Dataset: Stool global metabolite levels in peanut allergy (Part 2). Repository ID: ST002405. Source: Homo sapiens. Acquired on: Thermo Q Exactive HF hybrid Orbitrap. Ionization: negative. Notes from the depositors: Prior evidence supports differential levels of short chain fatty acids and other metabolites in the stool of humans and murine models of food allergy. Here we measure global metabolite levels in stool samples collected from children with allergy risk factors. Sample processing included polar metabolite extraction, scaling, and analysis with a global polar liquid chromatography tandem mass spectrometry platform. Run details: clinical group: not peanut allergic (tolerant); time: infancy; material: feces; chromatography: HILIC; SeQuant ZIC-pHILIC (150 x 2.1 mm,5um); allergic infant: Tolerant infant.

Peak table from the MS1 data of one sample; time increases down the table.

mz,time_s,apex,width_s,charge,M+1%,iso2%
358.799,1665,9.0e4,27,-,-,-
238.885,1665,5.5e4,27,-,-,-
183.965,1665,4.9e4,27,-,-,-
172.925,1665,4.5e4,9,-,-,-
140.939,1665,4.1e4,9,-,-,-
115.975,1665,3.7e4,12,-,-,-
158.936,1665,3.5e4,19,-,-,-
120.971,1665,3.2e4,16,-,-,-
284.886,1665,2.8e4,12,-,-,-
242.895,1666,1.8e5,18,-,-,-
160.912,1666,1.8e5,17,-,-,-
130.086,1666,1.2e5,279,-,-,-
100.964,1666,7.6e4,21,-,-,-
294.826,1666,7.4e4,19,-,-,-
536.730,1666,5.3e4,21,-,-,-
75.008,1666,4.2e4,30,-,-,-
256.870,1666,3.6e4,15,-,-,-
520.755,1666,3.5e4,22,-,-,-
165.055,1666,3.3e4,21,-,-,-
360.798,1666,3.1e4,13,-,-,-
111.019,1666,3.1e4,37,-,-,-
96.959,1666,2.8e4,14,-,-,-
156.939,1667,1.6e5,36,-,-,-
282.887,1667,1.6e5,30,-,-,-
144.954,1667,1.2e5,27,-,-,-
89.008,1667,8.1e4,36,-,-,-
498.774,1667,5.7e4,14,-,-,-
117.954,1667,5.5e4,10,-,-,-
139.945,1667,5.4e4,21,-,-,-
101.023,1667,5.0e4,14,-,-,-
140.939,1667,4.3e4,26,-,-,-
430.739,1667,4.0e4,11,-,-,-
94.963,1667,3.9e4,33,-,-,-
98.024,1667,3.9e4,18,-,-,-
103.039,1667,3.7e4,12,-,-,-
163.061,1667,3.6e4,5,-,-,-
414.766,1667,3.6e4,14,-,-,-
336.808,1667,3.6e4,26,-,-,-
145.949,1667,3.1e4,15,-,-,-
116.982,1668,1.7e5,19,-,-,-
